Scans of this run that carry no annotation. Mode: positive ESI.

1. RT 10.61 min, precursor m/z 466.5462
strong (>30%): 176.9757 180.9907 214.2598 226.9412 243.2837 253.8732 259.0907 264.9277 332.8312 385.1884 387.1595 388.8412 418.2813 421.0128 425.2745 427.3208 427.3523 430.9199 442.8247

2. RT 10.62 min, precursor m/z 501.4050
strong (>30%): 226.9520
medium (5-30%): 158.9658 161.1285 208.1429 227.9591 228.9584 252.8699 255.9195 264.9018 291.2379 294.9377 297.2358 312.3204 320.8578 383.4171 388.8529 389.8582 430.9116 466.8156 468.8085 497.8217 498.3814

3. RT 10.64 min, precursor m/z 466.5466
strong (>30%): 184.8963 219.0961 226.9420 242.2884 242.9300 270.3153 287.8681 310.2555 352.8034 356.8116 396.9824 401.1574 427.3441 429.3263 446.2609 457.5608 458.5106 460.1869 464.2045 464.2431 464.5390

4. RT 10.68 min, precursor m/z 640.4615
strong (>30%): 109.0828 158.9664 226.9527 227.9597 238.9114 243.1722 283.2555 293.1122 306.1853 332.2904 362.9262 430.9117 437.1874 439.1441 498.9047 544.8452 629.9658 634.8806 636.9327 637.4003 638.0839 638.4742

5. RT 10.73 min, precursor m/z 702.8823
strong (>30%): 226.9530 362.9281 430.9166
medium (5-30%): 158.9630 294.9344 498.9016 566.8923 698.9889 699.8317 700.3347
weak (<5%): 112.8480 213.1662 362.3523 387.2579 431.9160 500.8999 598.3745 634.8746 657.6526 665.4126

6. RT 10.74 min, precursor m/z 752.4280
strong (>30%): 709.3792 710.3846 711.3791 712.3789
medium (5-30%): 226.9485 251.0845 295.2016 346.7715 350.8377 430.9143 483.0013 491.7930 593.3270 614.8188 620.4573 654.3190 656.3365 694.3393 696.3535 710.5601 711.4686 713.3904

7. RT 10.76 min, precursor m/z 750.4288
strong (>30%): 709.3830 710.3884 711.3846
medium (5-30%): 111.9390 158.9704 163.1845 226.9527 227.0033 284.8153 362.9266 446.8858 483.3398 494.5701 552.0252 565.5172 567.8812 616.3961 692.8651 695.3503 711.1726 712.3847 713.3929

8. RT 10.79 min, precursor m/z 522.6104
strong (>30%): 184.8862 185.9699 216.9194 252.8753 268.2946 270.3181 279.1963 318.8648 320.8661 350.8153 352.9058 357.1168 368.7637 386.2128 402.3469 437.1936 481.5109 502.2102 504.6929 517.2440 519.3780 520.5788

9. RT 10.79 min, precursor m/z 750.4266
strong (>30%): 709.3763 710.3832 711.3809 712.3826
medium (5-30%): 158.9634 170.0918 225.1084 226.9493 243.9335 382.1248 430.9092 442.8545 564.2050 587.0610 623.4003 635.8596 693.3472 695.3434 703.4033 709.8439 713.3796 747.8451

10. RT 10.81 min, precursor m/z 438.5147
strong (>30%): 158.9630 166.9317 186.2191 214.2539 233.9385 242.2912 257.9415 266.2798 266.9882 270.1616 270.3056 308.2638 313.1469 317.0718 357.1308 369.1908 371.1687 382.2521 413.3904 418.3701 432.2752 436.4644

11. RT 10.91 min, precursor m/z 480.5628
strong (>30%): 126.1019 162.9431 185.8945 226.9539 228.2734 242.2766 255.2874 327.1712 343.1244 347.9001 408.9217 411.7235 413.2028 415.2726 441.3161 442.2858 443.3265 478.7783

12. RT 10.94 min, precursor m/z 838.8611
strong (>30%): 226.9531 634.8768
medium (5-30%): 63.0148 158.9664 189.1378 227.9596 294.9637 359.2165 362.9248 371.1657 377.2986 427.0643 430.9128 498.9007 527.1425 566.8908 567.9010 702.8730 703.8862 769.1784 770.8616 770.9125

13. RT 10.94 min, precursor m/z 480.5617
strong (>30%): 138.1057 139.9995 158.9668 184.8895 226.9483 228.2346 237.1106 242.2896 301.1827 343.0070 343.2245 344.8709 371.1695 434.1136 455.9860 473.9186

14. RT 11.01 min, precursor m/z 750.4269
strong (>30%): 709.3819 710.3860 711.3833
medium (5-30%): 712.3840
weak (<5%): 713.3890

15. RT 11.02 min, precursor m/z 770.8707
strong (>30%): 158.9638 226.9516 362.9287 430.9147 498.8997
medium (5-30%): 131.9177 159.9666 216.9209 227.9486 279.1506 286.9923 363.9233 367.1499 441.3284 473.0753 499.8893 529.1171 547.4520 566.8874 631.4329 634.8782 635.0135

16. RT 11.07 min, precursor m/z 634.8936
strong (>30%): 158.9636 226.9525 362.9232 430.9152
medium (5-30%): 141.0887 202.0071 283.2677 294.9373 305.2076 306.1227 306.2097 308.2155 314.8720 333.1581 363.9337 364.9325 432.9345 498.9003 506.3749 566.8942 632.4827 633.3517

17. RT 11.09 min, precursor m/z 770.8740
strong (>30%): 158.9639 226.9516 362.9260 430.9129 498.8984 566.8884 634.8728 702.8593
medium (5-30%): 147.1198 256.1198 294.9377 335.1804 340.0621 404.9088 431.9121 473.0698 474.3181 498.8163 499.9061 556.7687 635.8703 768.1438

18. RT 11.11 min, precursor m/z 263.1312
strong (>30%): 261.1317
medium (5-30%): 113.0641 122.1068 126.8942 129.9834 136.1431 149.0661 162.0931 163.0980 190.9784 206.8394 213.8210 216.1203 242.8704 243.8802 260.9948 261.0230 261.1813

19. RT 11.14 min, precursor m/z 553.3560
strong (>30%): 497.2794 498.2792
medium (5-30%): 385.1659 441.2158 442.2169 499.2791 500.2713 508.5457 511.3234 550.6309 551.3535 551.5846 551.6360
weak (<5%): 235.0501 236.7728 255.3219 324.9461 515.2941 535.4343

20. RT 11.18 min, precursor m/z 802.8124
strong (>30%): 226.9496
medium (5-30%): 107.1358 158.9649 189.0245 294.9439 312.2958 330.2366 373.1483 374.2447 392.9135 411.3219 430.9142 459.8372 463.8619 472.3788 485.3522 498.9027 499.3326 557.3989 566.8906 698.5046 799.5095

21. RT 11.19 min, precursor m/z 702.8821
strong (>30%): 158.9640 226.9504 362.9279 430.9149
medium (5-30%): 140.0672 225.1022 292.0128 294.9405 307.1577 345.1690 348.0843 432.9135 480.5632 498.9036 566.8903 568.8323 572.3597 631.8605 635.3823 669.9827 670.4854 699.7424

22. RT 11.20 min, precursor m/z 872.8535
strong (>30%): 226.9535 566.8979 702.8578
medium (5-30%): 227.9497 329.1021 362.9226 430.9185 491.1703 494.5586 498.9030 567.8892 634.9509 643.2725 703.8642 762.4932 770.8433 824.8881 830.2728 832.2889 869.7104 869.9590 870.6518

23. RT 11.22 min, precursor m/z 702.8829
strong (>30%): 226.9518 362.9247 430.9144 498.9034
medium (5-30%): 158.9663 228.9514 294.9409 363.9271 401.2099 431.9196 432.9161 496.9212 566.8915 636.8685 669.4633 669.9672 670.4614 682.9917 698.9794 699.4920 699.6629 700.4999

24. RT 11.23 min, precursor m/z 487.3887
strong (>30%): 158.9684 184.8074 226.9520 239.9309 252.8819 277.1748 284.8075 287.1870 302.1421 302.2493 307.2661 352.7973 414.2862 429.2817 445.3390 455.3438 484.2922 484.5725 485.3426 485.3850 485.7881
medium (5-30%): 456.3477

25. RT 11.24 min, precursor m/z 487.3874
strong (>30%): 158.9648 226.9515 352.8006 352.9026 455.3588 456.3559 485.3442 485.3877
medium (5-30%): 133.9829 156.1362 187.0685 207.0999 218.1144 237.8493 373.3152 419.0364 444.3648 445.3975 481.3246 484.5072 485.2923 485.4814

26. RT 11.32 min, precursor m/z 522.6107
strong (>30%): 184.8920 185.8825 211.1132 266.2895 267.2646 268.3068 270.3130 271.1930 272.3199 331.8546 335.3004 335.9461 388.8403 402.3696 419.3802 456.8439 465.5170 515.0269 517.4325 518.3156 520.5913 520.8503

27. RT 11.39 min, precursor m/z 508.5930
strong (>30%): 180.1177 205.0523 207.9837 226.9524 256.2686 270.3181 304.9110 310.1986 315.7402 371.1710 372.1805 373.9897 389.1818 439.1598 443.3517 469.3390 471.3643 474.3224 480.1220 505.3821 505.4612 506.4571

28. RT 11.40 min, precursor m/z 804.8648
strong (>30%): 226.9528 362.9309 430.9185
medium (5-30%): 158.9622 174.9496 222.2792 227.9615 243.9631 294.9380 315.2347 462.8545 498.9074 499.9092 566.8964 568.8927 634.8784 641.8498 666.8135 702.8655 773.0205 801.4185 802.6052

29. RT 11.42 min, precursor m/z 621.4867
strong (>30%): 519.3657 520.3665
medium (5-30%): 207.0987 226.9505 263.1227 310.3647 311.2928 313.2725 335.1491 407.2807 420.8843 430.9153 449.3244 478.3701 518.3658 521.3769 581.4698 582.4772 603.4554 618.4194 619.4413 619.4843

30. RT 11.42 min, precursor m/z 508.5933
strong (>30%): 101.9131 226.2115 256.2628 270.3090 272.8842 284.2983 285.3316 294.2380 311.3191 342.8504 371.1648 397.2374 435.3437 437.2434 437.4723 439.1556 441.1556 489.4783 505.5515 506.4782 506.5141 506.5523

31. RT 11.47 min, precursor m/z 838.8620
strong (>30%): 158.9624 226.9526 362.9255 566.8860 702.8733
medium (5-30%): 184.8859 226.9216 294.9349 301.9139 305.2393 352.9040 358.1594 430.9087 431.9249 467.3151 529.2668 567.8957 605.4591 634.8769 636.8939 769.7764 770.8422

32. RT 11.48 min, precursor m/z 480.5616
strong (>30%): 97.0993 242.2892 256.3020 258.2780 281.9165 287.3119 343.1307 347.9213 371.1524 372.1768 400.8952 421.2299 443.2776 447.0610 477.3277 478.3886

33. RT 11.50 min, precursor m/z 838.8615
strong (>30%): 226.9519 702.8651
medium (5-30%): 158.9644 162.9376 200.9566 216.9311 228.9770 242.9276 277.1387 295.0959 362.9257 430.9169 431.9231 465.2183 498.8956 557.2967 566.8827 601.8657 634.8777 725.3636 770.8598 835.5862

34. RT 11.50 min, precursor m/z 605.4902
strong (>30%): 283.2047 285.3152 320.3346 347.1907 400.9553 482.5338 491.2374 534.4812 572.6561 584.1863 590.4805 602.4572 603.4111 603.4570
medium (5-30%): 158.9589 239.2381 282.3168 298.3148 349.2369 404.9142 451.2961 602.5982

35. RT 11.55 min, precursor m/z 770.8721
strong (>30%): 226.9515 362.9308 430.9157 498.9005 566.8876
medium (5-30%): 158.8003 158.9649 174.0650 216.9220 223.9512 294.9395 301.1672 364.9415 402.3706 431.9131 432.9222 511.7904 567.8965 583.7381 634.8826 702.8727 703.4777

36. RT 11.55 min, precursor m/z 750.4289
strong (>30%): 709.3806 710.3857 711.3793
medium (5-30%): 226.9510 294.9354 323.1613 343.1156 359.3087 362.9337 385.2237 385.2990 420.9355 430.7837 430.9017 435.2771 494.5866 495.5998 550.7377 693.3465 694.3542 712.3759 746.8465

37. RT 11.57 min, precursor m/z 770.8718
strong (>30%): 226.9509 362.9273 430.9173 498.9019 566.8907
medium (5-30%): 146.1212 158.9649 227.9523 249.1903 294.9506 432.9213 473.0616 479.1177 498.9582 499.9112 500.9040 538.2432 567.8978 634.8749 702.8627 703.8433 768.5486

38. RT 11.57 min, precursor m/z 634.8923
strong (>30%): 158.9634 226.9529 362.9300 430.9153
medium (5-30%): 158.9840 227.9541 283.2736 299.0032 304.1632 310.3096 351.1332 363.9419 365.8774 383.2784 428.3516 431.9197 498.9045 510.5548 527.3973 538.5915 598.3955 631.5779

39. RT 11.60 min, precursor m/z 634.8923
strong (>30%): 158.9657 226.9530 362.9269
medium (5-30%): 90.9787 223.1285 259.1727 268.8637 284.1010 305.3211 309.1688 338.3350 363.9264 430.9155 457.3262 468.9671 475.3065 482.8905 498.9080 516.8263 534.5300 535.4138 568.9598

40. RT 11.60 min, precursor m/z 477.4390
strong (>30%): 175.9539 226.9486 240.2717 242.2841 256.2621 268.1007 341.2147 343.1217 343.2212 410.1633 411.0989 435.3908 443.3976 448.7737 455.3748 474.7817 474.8120 474.8467 475.3311 475.8273
medium (5-30%): 311.9324 474.3173

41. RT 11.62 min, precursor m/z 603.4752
strong (>30%): 226.9525 291.1918 601.4452
medium (5-30%): 158.9610 236.9052 263.1441 310.9180 314.2715 319.2292 347.2202 354.2433 362.9365 400.9248 430.9210 498.9034 499.9003 563.3946 564.4791 597.0243 598.4207 598.9722 601.5137

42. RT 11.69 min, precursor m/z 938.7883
strong (>30%): 226.9520
medium (5-30%): 151.8260 158.9627 256.2597 294.9374 351.1684 362.9269 430.9141 461.3269 465.2207 498.8901 534.2167 535.2178 551.2641 566.8809 634.8716 717.3269 770.8463 771.4810 833.8233 935.5450 936.5453

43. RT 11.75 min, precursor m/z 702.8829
strong (>30%): 226.9504 430.9142 566.8881
medium (5-30%): 158.9643 227.9550 294.9436 362.9277 431.9163 498.8998 634.8760 635.5068 698.4808 698.9893 699.4883 699.9848
weak (<5%): 294.9957 701.3240

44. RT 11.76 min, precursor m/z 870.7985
strong (>30%): 226.9498 430.9153
medium (5-30%): 90.9725 107.9673 158.9624 283.9812 294.9352 339.1892 341.2375 346.8225 362.9228 394.9117 431.9073 444.9583 488.8665 498.9011 522.0516 522.4473 563.2113 566.8858 567.8649 867.5654

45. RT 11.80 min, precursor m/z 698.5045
strong (>30%): 226.9511 430.9140
medium (5-30%): 158.9652 159.9660 177.8584 205.1989 311.2928 312.3028 326.8709 330.2474 360.3051 362.9258 363.2084 398.2332 431.9408 491.8672 498.8961 531.2916 566.8865 634.8699 659.0507 694.4709

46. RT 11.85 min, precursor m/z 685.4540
strong (>30%): 430.9153

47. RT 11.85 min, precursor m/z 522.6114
strong (>30%): 134.9983 226.9535 227.9575 228.9802 267.2693 270.3169 289.2182 319.8969 379.6981 430.9171 435.2285 445.8897 451.1064 480.5101 483.3593 519.4405 520.2729 520.5822
medium (5-30%): 346.0906 357.1439 384.9865 479.0172

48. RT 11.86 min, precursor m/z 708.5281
strong (>30%): 439.2018 495.2681 496.2691 551.3256 663.4550 664.4521
medium (5-30%): 216.9226 327.0791 336.9294 358.9590 430.9254 440.2061 466.5333 497.2740 552.3340 553.3360 607.3926 608.3940 665.4487 704.4499 705.4767 706.4802

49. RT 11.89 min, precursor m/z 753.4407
strong (>30%): 685.6046 686.6053
medium (5-30%): 193.1353 227.0076 270.0328 320.9444 339.2261 405.3864 456.3088 486.2974 499.0917 584.0146 687.6235 688.6198 693.5260 699.2198 709.5560 710.5569 711.5529 712.5557 749.6977 751.6794

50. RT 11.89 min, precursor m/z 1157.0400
strong (>30%): 494.6867 495.6919
medium (5-30%): 158.9977 227.0071 242.9843 318.3431 363.0212 392.9951 431.0182 439.4936 475.0478 491.5611 492.4883 493.8497 496.6884 499.0271 685.6091 686.6053 748.7460 798.9819 821.9985 1155.0062

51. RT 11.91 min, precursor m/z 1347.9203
strong (>30%): 685.6045 686.6071
medium (5-30%): 159.0020 227.0103 243.1613 325.1984 363.0154 431.0215 499.0295 566.2186 567.0345 570.1803 657.2590 687.6138 703.2631 711.2781 1304.1444 1317.7939
weak (<5%): 439.0351 635.0035 635.0365 962.8948

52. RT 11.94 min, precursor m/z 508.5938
strong (>30%): 158.9665 226.9552 302.7973 302.9809 371.1589 430.9135 439.1461 487.3777 491.4900 505.4416 505.8085 506.5294
medium (5-30%): 257.2691 257.3090 362.9239 365.2003 369.2046 440.1546 471.3002 491.5518 505.3208 505.3923

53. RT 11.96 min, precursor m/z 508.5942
strong (>30%): 227.0139 371.2511 372.2665 439.2553 441.4172 505.5743 506.5886
medium (5-30%): 123.0761 235.1870 269.2039 271.9706 302.2597 336.3780 372.4048 401.0438 441.2500 456.9660 469.0822 471.4734 494.6529 499.0152 505.4387

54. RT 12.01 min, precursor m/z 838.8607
strong (>30%): 227.0594 431.1180 499.1376 567.1573 703.1984
medium (5-30%): 159.0391 165.1694 173.1598 176.2126 228.0622 229.0654 295.0808 363.0976 397.1204 568.1702 631.8005 635.1820 636.1793 704.1952 771.2160 817.0961 837.0011

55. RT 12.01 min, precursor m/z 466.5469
strong (>30%): 159.0381 160.0496 161.0383 227.0593 266.1242 271.7619 301.2756 302.3373 329.2729 331.2770 333.1674 359.7701 363.1421 370.8566 385.4301 388.3431 397.2950 419.0138 420.4615 431.1148 464.4341 464.7368

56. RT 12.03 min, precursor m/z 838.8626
strong (>30%): 227.0595 431.1177 567.1588 703.1967
medium (5-30%): 159.0389 175.2113 176.2012 208.1846 295.0792 311.1581 363.0986 433.1321 499.1968 539.5743 568.1566 569.1649 635.1745 682.0838 705.2038 771.2146 836.9440
weak (<5%): 172.0970

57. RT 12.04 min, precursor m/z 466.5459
strong (>30%): 159.0391 165.1645 196.0898 210.9973 227.0593 249.0661 399.3690 419.0020 431.1185 441.4741 457.7493 464.4045 464.7564

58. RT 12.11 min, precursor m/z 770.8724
strong (>30%): 159.0000 227.0032 363.0080 431.0148 499.0175 567.0221 635.0235
medium (5-30%): 228.0063 274.9734 295.0074 311.3349 364.0132 431.0901 432.0163 433.0182 465.4283 470.0386 500.0193 501.0219 568.0258 703.0253 767.8071

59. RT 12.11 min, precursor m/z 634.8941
strong (>30%): 227.0041 363.0088 431.0148
medium (5-30%): 159.0005 228.0035 295.0063 364.0117 432.0185 433.0150 499.0194 567.0245 632.5956
weak (<5%): 267.2198 284.3327 425.6524 430.7885 431.1686

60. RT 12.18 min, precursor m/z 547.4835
strong (>30%): 158.9560 159.1167 183.1097 226.9471 243.9399 268.3046 282.3245 376.9221 386.2366 411.2824 448.6533 473.4358 479.2605 482.9797 500.3124 526.8524 528.9787 544.3540 544.4840 545.3619 545.4397 545.5026

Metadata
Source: Cyanobacteria
Mass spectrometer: maXis
Preparation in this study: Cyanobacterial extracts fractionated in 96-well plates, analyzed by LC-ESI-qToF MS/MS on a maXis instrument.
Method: LC-ESI-qToF MS/MS, maXis
Dataset: Cyanobacteria
MassIVE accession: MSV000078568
